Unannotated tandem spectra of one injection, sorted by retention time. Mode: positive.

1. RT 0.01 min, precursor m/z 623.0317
- s (40-100%): 477.989	540.006	623.031
- m (10-40%): 331.955	393.973	455.985	475.998	541.011	558.017
- w (0-10%): 413.977

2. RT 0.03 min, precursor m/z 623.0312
- s (40-100%): 540.005	623.032
- m (10-40%): 269.937	393.968	413.978	455.986	475.995	477.989	541.006	558.015

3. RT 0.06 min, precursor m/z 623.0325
- s (40-100%): 540.006	623.032
- m (10-40%): 393.970	415.974	455.984	475.993	477.987	558.019
- w (0-10%): 331.952	413.978

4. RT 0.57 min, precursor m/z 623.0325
- s (40-100%): 477.993	540.005	623.033
- m (10-40%): 289.945	331.955	415.972	455.984	475.996	541.006	558.018

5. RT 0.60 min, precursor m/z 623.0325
- s (40-100%): 477.992	540.007	623.032
- m (10-40%): 331.951	393.972	413.976	455.985	475.995	541.013	558.017

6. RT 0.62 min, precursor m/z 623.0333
- s (40-100%): 540.007	558.012	623.034
- m (10-40%): 393.970	413.973	415.972	455.989	475.997	477.993	541.021

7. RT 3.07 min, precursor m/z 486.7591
- s (40-100%): 203.103	245.112
- m (10-40%): 137.077	185.094	204.104	213.160	258.158	270.110	436.653	458.237

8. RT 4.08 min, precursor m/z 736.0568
- s (40-100%): 644.010
- m (10-40%): 115.034	514.951	644.089	645.009
- w (0-10%): 120.071	357.314	493.213	643.800	646.024

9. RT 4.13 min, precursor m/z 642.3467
- s (40-100%): 300.158
- m (10-40%): 117.073	199.177	244.087	361.078	401.171	459.269	498.914	570.993	625.894

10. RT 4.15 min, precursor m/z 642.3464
- s (40-100%): 300.152
- m (10-40%): 203.104	231.098	272.131	296.979	344.143	390.194	399.163	506.098	534.847

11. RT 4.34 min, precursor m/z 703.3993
- s (40-100%): 326.170	644.011
- m (10-40%): 183.146	213.086	213.106	327.171	425.237	439.257	440.272	538.330

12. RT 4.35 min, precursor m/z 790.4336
- s (40-100%): 298.172	326.171	413.201	425.241	498.296	590.319
- m (10-40%): 327.172	508.276	591.323	625.351

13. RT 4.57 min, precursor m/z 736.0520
- s (40-100%): 644.009
- m (10-40%): 115.034	374.384	522.802	626.605	634.592	645.015	688.787
- w (0-10%): 494.228	671.158

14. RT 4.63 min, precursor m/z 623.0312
- s (40-100%): 477.988	540.007	623.033
- m (10-40%): 289.942	393.971	413.978	415.973	455.988	475.995	558.015

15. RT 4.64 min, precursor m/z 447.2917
- s (40-100%): 447.291
- m (10-40%): 191.121	203.112	261.970	265.052	280.993	334.880	387.200	391.821	393.902

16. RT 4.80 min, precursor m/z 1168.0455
- s (40-100%): 247.048
- m (10-40%): 89.889	141.951	248.047	352.185	469.800	805.264	943.999
- w (0-10%): 259.259	644.005

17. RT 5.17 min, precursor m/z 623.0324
- s (40-100%): 477.987	540.006	558.015	623.031
- m (10-40%): 331.952	393.974	415.973	455.988	475.998	541.006

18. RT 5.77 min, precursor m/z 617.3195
- s (40-100%): 104.877	475.992	477.987	540.004
- m (10-40%): 114.889	187.097	231.994	389.155	415.966	453.185

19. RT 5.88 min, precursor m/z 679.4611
- s (40-100%): 679.462
- m (10-40%): 622.031
- w (0-10%): 233.170	304.983	447.915	454.684	471.153	509.978	605.044	676.902

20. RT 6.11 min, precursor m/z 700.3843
- s (40-100%): 286.180
- m (10-40%): 178.904	184.072	287.181	383.676	437.198	463.885	605.553
- w (0-10%): 265.178	644.021

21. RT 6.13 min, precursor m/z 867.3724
- s (40-100%): 453.166
- m (10-40%): 437.192	454.171	455.170
- w (0-10%): 140.067	166.982	393.039	453.226	577.194	601.027

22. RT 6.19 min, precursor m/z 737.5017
- s (40-100%): 437.195	737.498
- m (10-40%): 184.075	273.105	438.196	439.197	616.994	644.018
- w (0-10%): 98.056	175.137

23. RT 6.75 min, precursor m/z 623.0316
- s (40-100%): 477.989	540.006	623.034
- m (10-40%): 291.938	393.970	415.973	455.988	475.996	541.014	558.019

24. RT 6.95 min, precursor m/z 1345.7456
- s (40-100%): 695.358	696.363
- m (10-40%): 673.377	674.382	697.362
- w (0-10%): 130.125	689.345	690.300	690.369	696.438

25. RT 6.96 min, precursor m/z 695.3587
- s (40-100%): 525.227
- m (10-40%): 221.094	251.050	380.176	519.312	526.231	527.231	527.343	689.350	695.362

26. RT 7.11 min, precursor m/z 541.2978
- s (40-100%): 371.169	541.296
- m (10-40%): 151.033	183.098	211.061	229.065	353.229	354.225	372.176	399.196

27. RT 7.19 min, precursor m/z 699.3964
- s (40-100%): 184.071
- m (10-40%): 171.141	289.977	315.100	316.100	334.128	407.269	503.231	554.320	699.399

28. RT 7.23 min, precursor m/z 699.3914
- s (40-100%): 699.389
- m (10-40%): 184.072	315.104	407.279	408.278	503.248	553.336
- w (0-10%): 129.057	357.185	554.339

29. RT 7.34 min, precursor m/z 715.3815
- s (40-100%): 715.383
- m (10-40%): 357.116	358.120	381.261	527.318	545.257
- w (0-10%): 211.130	221.130	419.269	578.512

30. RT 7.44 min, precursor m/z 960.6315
- s (40-100%): 455.298
- m (10-40%): 456.300	527.320
- w (0-10%): 360.289	455.117	455.384	457.301	457.375	528.321	529.320

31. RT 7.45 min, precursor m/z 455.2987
- s (40-100%): 455.297
- m (10-40%): 267.156
- w (0-10%): 114.091	193.160	211.128	245.195	268.169	385.270	394.273	438.461

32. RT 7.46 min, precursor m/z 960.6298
- s (40-100%): 455.300	527.317
- m (10-40%): 456.304	457.304
- w (0-10%): 228.174	459.316	527.426	528.325	529.324	549.306

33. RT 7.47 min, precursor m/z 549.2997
- s (40-100%): 379.170
- m (10-40%): 104.991	380.174
- w (0-10%): 149.021	215.100	216.128	234.118	252.995	277.260	381.186

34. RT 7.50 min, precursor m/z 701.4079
- s (40-100%): 184.073	701.409
- m (10-40%): 315.107	409.291	555.349
- w (0-10%): 104.107	124.999	380.060	410.295	556.362

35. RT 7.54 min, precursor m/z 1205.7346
- s (40-100%): 701.408
- m (10-40%): 527.317	702.413
- w (0-10%): 171.138	189.153	199.170	387.357	498.351	528.318	703.407

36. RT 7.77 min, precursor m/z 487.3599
- s (40-100%): 487.359
- m (10-40%): 105.111	174.074	177.129	213.145	295.101	308.293	309.205	321.243	351.130

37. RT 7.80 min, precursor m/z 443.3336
- s (40-100%): 443.334
- m (10-40%): 283.267	340.319	341.327
- w (0-10%): 93.069	135.904	140.107	170.990	215.987	441.402

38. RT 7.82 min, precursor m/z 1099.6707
- s (40-100%): 569.328	570.330
- m (10-40%): 190.076	553.329	571.332	587.309
- w (0-10%): 554.335	555.330	569.401	789.262

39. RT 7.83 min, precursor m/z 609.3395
- s (40-100%): 609.339
- m (10-40%): 85.028	124.990	263.043
- w (0-10%): 146.025	181.083	311.292	379.167	380.176	434.342

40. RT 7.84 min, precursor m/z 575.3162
- s (40-100%): 379.168
- m (10-40%): 149.014	380.171	381.183	575.312
- w (0-10%): 104.989	157.132	242.281	259.066	426.326

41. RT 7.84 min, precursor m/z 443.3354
- s (40-100%): 443.337
- m (10-40%): 123.082	131.042	253.183	283.259	284.259	294.211	340.321	394.328	441.406

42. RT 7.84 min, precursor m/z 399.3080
- s (40-100%): 399.309
- m (10-40%): 133.103	149.133	174.861	184.072	186.079	195.112	391.141
- w (0-10%): 135.110	292.314

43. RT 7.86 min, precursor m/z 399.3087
- s (40-100%): 399.308
- m (10-40%): 81.066	149.131	154.942	163.146	247.082	286.141	306.185	339.102	339.212

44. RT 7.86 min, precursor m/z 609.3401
- s (40-100%): 609.341
- m (10-40%): 104.105	166.161	229.147	280.157	282.278	378.267	381.253	431.224	457.775

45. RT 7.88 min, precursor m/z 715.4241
- s (40-100%): 577.516	715.424
- m (10-40%): 171.140	225.159	315.108	423.314	531.269	569.363	570.368	575.511

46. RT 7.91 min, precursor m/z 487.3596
- s (40-100%): 487.359
- m (10-40%): 98.977	139.072	233.109	263.094	290.953	311.015	346.859	431.261	485.276

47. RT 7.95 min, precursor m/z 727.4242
- s (40-100%): 727.426
- m (10-40%): 315.106	385.213	435.311	436.314	531.277	542.502	581.367	685.442	725.051

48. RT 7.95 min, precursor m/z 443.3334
- s (40-100%): 443.334
- m (10-40%): 165.102	210.144	221.112	254.178	378.314
- w (0-10%): 179.138	233.155	315.190	436.274

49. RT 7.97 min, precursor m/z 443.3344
- s (40-100%): 443.331
- m (10-40%): 109.097	127.988	184.102	253.175	333.296	383.158	387.317	441.396
- w (0-10%): 102.086

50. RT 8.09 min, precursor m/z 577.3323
- s (40-100%): 379.171	407.203	577.327
- m (10-40%): 104.990	149.012	233.109	257.265	261.146	271.135	380.175

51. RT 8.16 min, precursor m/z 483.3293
- s (40-100%): 483.331
- m (10-40%): 286.024	295.186	299.064	481.387
- w (0-10%): 125.079	145.123	211.126	212.116	378.233

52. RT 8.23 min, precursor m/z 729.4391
- s (40-100%): 184.074	729.439
- m (10-40%): 437.325	542.487	583.386	584.386	591.536	592.533	667.487	725.569

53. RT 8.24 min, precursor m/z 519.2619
- s (40-100%): 519.262
- m (10-40%): 97.062	162.102	168.979	205.069	285.204	307.108	364.185	381.320
- w (0-10%): 200.050

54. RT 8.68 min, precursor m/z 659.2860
- s (40-100%): 659.286
- m (10-40%): 219.189	323.212	439.209	468.370	495.258	607.381	640.353
- w (0-10%): 248.177	255.082

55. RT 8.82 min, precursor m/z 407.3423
- s (40-100%): 407.345
- m (10-40%): 120.084	157.100	182.083	184.072	264.261
- w (0-10%): 108.048	125.001	147.041	405.330

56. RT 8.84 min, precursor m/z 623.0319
- s (40-100%): 540.007	623.030
- m (10-40%): 125.996	331.952	393.973	413.974	415.976	475.995	477.990	558.016

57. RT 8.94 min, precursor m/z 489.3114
- s (40-100%): 489.309
- m (10-40%): 191.030	261.147	267.028	323.088	338.297	341.258	415.133	487.314	487.354

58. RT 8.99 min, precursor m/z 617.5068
- s (40-100%): 112.072	413.978	540.004	615.578	617.510
- m (10-40%): 149.128	207.951	213.115	390.320	393.969

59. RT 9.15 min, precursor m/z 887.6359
- s (40-100%): 455.311
- m (10-40%): 162.071	241.141	266.997	283.027	405.758	421.320	441.260	456.318	473.327

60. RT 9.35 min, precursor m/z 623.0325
- s (40-100%): 540.005	623.032
- m (10-40%): 186.958	351.959	393.975	395.969	455.985	475.992	477.989	558.016

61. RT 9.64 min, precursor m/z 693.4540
- s (40-100%): 693.457
- m (10-40%): 184.074	211.094	505.353	691.450	691.514
- w (0-10%): 196.035	437.211	438.223	515.271

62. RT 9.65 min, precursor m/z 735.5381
- s (40-100%): 117.091	184.072	591.532
- m (10-40%): 101.095	115.075	175.131	204.151	233.176	334.135	592.540

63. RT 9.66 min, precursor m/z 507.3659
- s (40-100%): 507.366
- m (10-40%): 119.086	133.082	141.071	195.101	247.173	284.171	337.186	465.368	505.391

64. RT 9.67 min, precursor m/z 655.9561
- s (40-100%): 87.044	117.109	118.090	203.125	233.179	315.081	358.103	414.339	640.457	653.519

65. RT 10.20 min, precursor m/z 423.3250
- s (40-100%): 423.325
- w (0-10%): 79.051	83.047	86.091	138.087	145.073	306.102	314.192	393.280	407.297

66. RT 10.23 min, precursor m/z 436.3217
- s (40-100%): 436.321
- m (10-40%): 434.349
- w (0-10%): 123.119	124.083	166.980	195.991	203.126	234.246	332.821	393.338

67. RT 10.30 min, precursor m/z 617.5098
- s (40-100%): 264.272	323.674	331.957	351.967	353.943	396.035	540.008	558.015	615.466	617.510

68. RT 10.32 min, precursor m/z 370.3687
- s (40-100%): 368.425
- m (10-40%): 82.946	122.059	157.095	163.113	279.267	284.285	324.330	325.360	368.305

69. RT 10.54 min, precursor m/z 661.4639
- s (40-100%): 661.464
- m (10-40%): 65.038	264.265	276.157	467.373	489.352	607.387	658.371	658.488	659.347

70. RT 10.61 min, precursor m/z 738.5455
- s (40-100%): 738.545
- m (10-40%): 184.071	216.166	735.453	736.451
- w (0-10%): 115.076	206.134	601.500	617.504	689.450

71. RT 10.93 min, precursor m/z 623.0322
- s (40-100%): 540.004	623.030
- m (10-40%): 393.969	455.987	475.991	477.990	553.386	558.020	619.364	620.363

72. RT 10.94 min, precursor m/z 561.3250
- s (40-100%): 282.280	559.377	559.518	561.323
- m (10-40%): 125.097	177.103	264.263	280.261	310.318	353.215

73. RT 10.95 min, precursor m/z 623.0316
- s (40-100%): 477.988	540.007	623.032
- m (10-40%): 287.957	291.935	313.180	331.958	393.973	553.396	620.368

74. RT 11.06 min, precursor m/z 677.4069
- s (40-100%): 677.408
- m (10-40%): 438.329	449.102	524.577	616.498	617.513	644.188	673.530	675.234	675.457

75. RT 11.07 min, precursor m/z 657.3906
- s (40-100%): 241.061
- m (10-40%): 213.065	242.065
- w (0-10%): 223.020	244.170	260.159	561.420	588.533	589.549	639.475

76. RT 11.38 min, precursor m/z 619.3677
- s (40-100%): 540.005	619.367
- m (10-40%): 206.966	269.942	371.963	393.970	415.972	477.984	558.011	582.507

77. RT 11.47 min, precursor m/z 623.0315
- s (40-100%): 623.036
- m (10-40%): 289.951	455.995	477.988	496.275	540.007	540.998	551.326	558.029	620.371

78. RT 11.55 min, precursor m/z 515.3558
- s (40-100%): 515.355
- m (10-40%): 206.240	231.240	254.160	257.275	261.128	283.291	318.790	318.813	325.809

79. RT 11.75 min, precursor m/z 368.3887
- s (40-100%): 368.388
- m (10-40%): 91.059	179.186
- w (0-10%): 159.117	165.049	168.009	197.075	197.977	208.100	324.326

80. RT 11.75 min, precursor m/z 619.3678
- s (40-100%): 540.011	541.012	619.365
- m (10-40%): 269.943	274.922	283.264	287.003	352.939	394.036	475.996

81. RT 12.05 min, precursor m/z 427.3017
- s (40-100%): 427.298
- m (10-40%): 72.896	107.967	123.950	212.965	229.000	232.972	327.229	382.299	425.358

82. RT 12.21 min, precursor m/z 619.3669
- s (40-100%): 540.012	558.018	619.365
- m (10-40%): 152.045	246.920	452.289	455.988	475.985	477.999	479.005

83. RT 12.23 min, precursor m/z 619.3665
- s (40-100%): 477.990	540.011	619.367
- m (10-40%): 117.092	310.307	311.976	401.295	420.820	455.997	546.073

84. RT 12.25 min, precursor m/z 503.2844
- s (40-100%): 503.279
- m (10-40%): 162.051	200.064	329.245	336.983	339.158	357.216	399.246	411.283	438.266

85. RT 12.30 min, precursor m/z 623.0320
- s (40-100%): 393.977	475.996	540.009	623.032
- m (10-40%): 290.926	477.989	478.983	619.361	620.377	621.417

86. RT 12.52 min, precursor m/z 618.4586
- s (40-100%): 393.985	540.000	560.499
- m (10-40%): 324.043	333.961	538.993	561.503	573.373	574.356	615.583

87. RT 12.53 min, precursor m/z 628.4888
- s (40-100%): 560.503	561.506
- m (10-40%): 562.508
- w (0-10%): 182.012	189.118	264.273	277.254	337.228	372.169	515.940

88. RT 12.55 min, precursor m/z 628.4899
- s (40-100%): 560.501
- m (10-40%): 561.505	562.511
- w (0-10%): 137.059	280.265	359.106	359.283	560.423	560.569	589.452

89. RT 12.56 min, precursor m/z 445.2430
- s (40-100%): 445.241
- m (10-40%): 82.946	109.019	125.017	129.012	165.118	184.885	283.161	399.239	443.367

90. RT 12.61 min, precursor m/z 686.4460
- s (40-100%): 560.504
- m (10-40%): 87.043	109.100	138.136	167.106	324.852	351.794	437.218	561.503	562.504

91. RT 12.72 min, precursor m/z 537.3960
- s (40-100%): 264.269	537.397
- m (10-40%): 252.270	265.272	282.280
- w (0-10%): 264.331	266.277	283.287	381.795	520.513

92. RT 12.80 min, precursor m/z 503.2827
- s (40-100%): 503.281
- m (10-40%): 329.151	400.256	415.232	437.256	457.282	458.284	460.250	500.547	501.500

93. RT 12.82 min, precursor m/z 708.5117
- s (40-100%): 551.334	607.384	663.459
- m (10-40%): 184.073	495.264	496.267	551.278	552.335	608.396	664.463

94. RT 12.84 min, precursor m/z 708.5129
- s (40-100%): 551.326	607.395	608.397	609.396	663.456
- m (10-40%): 100.032	439.202	495.264	552.337	664.461

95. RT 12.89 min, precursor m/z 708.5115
- s (40-100%): 495.265	551.329	552.333	607.393	608.397	663.454
- m (10-40%): 496.268	609.393	664.456	665.467

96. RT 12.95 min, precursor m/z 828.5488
- s (40-100%): 165.113	166.097
- m (10-40%): 109.075	124.082	125.070	163.152	164.117	166.129	168.107	685.429

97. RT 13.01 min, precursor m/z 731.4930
- s (40-100%): 686.441	687.443
- m (10-40%): 688.447
- w (0-10%): 550.326	576.492	591.525	597.509	664.558	685.439	687.168

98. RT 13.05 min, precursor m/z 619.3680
- s (40-100%): 540.003	619.372
- m (10-40%): 206.969	217.932	275.067	333.943	393.974	395.980	413.972	617.511

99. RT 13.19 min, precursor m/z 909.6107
- s (40-100%): 124.086	247.166
- m (10-40%): 242.282	248.168
- w (0-10%): 125.086	206.138	226.949	243.286	283.021	577.510

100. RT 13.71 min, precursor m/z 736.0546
- s (40-100%): 644.010
- m (10-40%): 115.033	358.400	482.386	509.816	556.690	582.785	622.031	625.212	645.013

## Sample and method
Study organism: Homo sapiens
MS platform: maXis
Preparation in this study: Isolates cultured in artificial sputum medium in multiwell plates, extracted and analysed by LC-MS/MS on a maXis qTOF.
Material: culture
Medium: artificial sputum medium
Dataset: CF Strains ASM Media
